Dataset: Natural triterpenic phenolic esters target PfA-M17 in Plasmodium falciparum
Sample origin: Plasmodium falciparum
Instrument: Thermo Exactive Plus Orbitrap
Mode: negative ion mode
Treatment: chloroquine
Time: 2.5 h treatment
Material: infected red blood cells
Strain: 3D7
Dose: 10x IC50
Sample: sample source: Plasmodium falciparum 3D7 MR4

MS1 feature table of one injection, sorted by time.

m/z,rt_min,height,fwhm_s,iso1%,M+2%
96.990,7.11,6.5e5,6,-,-
97.063,7.11,6.4e5,5,-,-
392.904,7.12,2.1e6,28,-,-
195.950,7.12,2.0e6,23,-,-
537.737,7.12,7.8e5,20,-,-
782.806,7.13,4.9e5,27,-,-
194.559,7.14,7.1e5,12,-,-
398.885,7.15,4.5e5,27,-,-
684.829,7.16,2.1e6,27,-,-
292.915,7.16,2.0e6,18,-,-
391.904,7.16,4.4e5,28,-,-
158.925,7.17,1.9e6,8,-,-
194.966,7.18,1.5e6,8,-,-
194.952,7.20,2.0e6,10,-,-
176.938,7.20,1.8e6,6,-,-
194.954,7.20,1.1e6,14,-,-
176.941,7.20,5.2e5,9,-,-
176.939,7.21,1.3e6,7,-,-
496.862,7.22,5.2e5,35,-,-
194.930,7.24,6.6e5,2,-,-
292.916,7.25,1.5e6,7,-,-
132.946,7.25,9.4e5,28,-,-
300.908,7.25,5.7e5,23,-,-
220.942,7.26,1.4e6,36,-,-
194.926,7.27,7.5e5,3,-,-
121.969,7.27,5.2e5,30,-,-
176.932,7.30,1.3e6,4,-,-
122.966,7.31,1.4e6,23,-,-
96.943,7.33,1.7e6,3,-,-
96.996,7.33,1.1e6,2,-,-
141.017,7.35,7.8e5,4,-,-
177.040,7.36,9.0e5,5,-,-
89.024,7.37,5.7e5,7,-,-
552.952,7.37,2.0e6,6,-,-
650.929,7.37,8.1e5,5,11,-
122.966,7.38,1.4e6,6,-,-
139.980,7.39,1.0e6,3,-,-
519.051,7.39,9.3e5,5,14,-
96.967,7.39,7.9e5,2,-,-
204.123,7.39,7.3e5,11,13,-
89.024,7.39,5.8e5,2,-,-
510.858,7.40,5.4e5,14,-,-
196.950,7.41,1.7e6,5,-,-
429.057,7.41,1.1e6,6,13,-
153.103,7.41,4.7e5,7,8,-
220.942,7.42,8.8e5,5,-,-
288.217,7.44,5.7e5,5,17,-
141.017,7.45,3.2e6,6,-,-
412.881,7.45,1.2e6,10,-,-
261.028,7.46,2.2e6,16,7,-
314.905,7.46,1.2e6,7,-,-
304.229,7.46,8.6e5,5,16,-
217.002,7.47,7.2e5,6,7,-
150.056,7.47,6.8e5,5,8,-
122.966,7.48,7.8e5,5,-,-
110.975,7.49,1.1e6,12,-,-
208.952,7.49,8.9e5,7,-,-
372.080,7.49,8.7e5,6,10,-
423.029,7.50,7.0e5,5,-,-
219.087,7.52,8.2e5,5,11,-
159.066,7.52,4.9e5,4,-,-
280.239,7.53,3.3e6,3,16,-
193.035,7.53,2.8e6,16,6,-
345.275,7.53,1.3e6,3,22,-
344.243,7.53,1.1e6,4,18,-
236.077,7.53,1.1e6,8,9,-
273.218,7.53,9.3e5,4,13,-
218.103,7.53,7.9e5,4,-,-
327.168,7.53,7.7e5,2,12,-
202.144,7.53,7.6e5,4,9,-
275.197,7.53,7.6e5,3,13,-
172.134,7.53,7.0e5,6,-,-
158.118,7.53,6.5e5,10,7,-
272.186,7.53,5.4e5,5,13,-
235.118,7.53,5.4e5,3,11,-
290.197,7.53,5.3e5,5,13,-
332.244,7.53,5.2e5,3,21,-
203.092,7.53,4.8e5,6,10,-
221.102,7.53,4.7e5,2,12,-
178.972,7.54,4.8e6,3,3,-
274.104,7.54,3.6e6,6,11,-
103.040,7.54,3.1e6,4,5,-
387.009,7.54,2.2e6,4,8,3
216.928,7.54,2.2e6,3,-,-
89.024,7.54,2.1e6,4,3,-
119.035,7.54,1.6e6,6,5,28
402.091,7.54,1.1e6,4,11,-
174.956,7.54,9.6e5,5,-,-
155.001,7.54,7.0e5,6,-,-
349.053,7.54,6.9e5,7,10,-
132.946,7.55,4.5e6,2,-,-
321.231,7.55,2.2e6,3,16,31
134.943,7.55,1.5e6,2,-,-
316.215,7.55,1.4e6,3,16,31
320.199,7.55,1.3e6,3,20,35
211.074,7.55,1.0e6,4,9,30
322.170,7.55,9.6e5,2,-,-
308.199,7.55,9.3e5,3,14,88
321.194,7.55,7.1e5,3,-,-
156.925,7.55,6.6e5,5,-,-
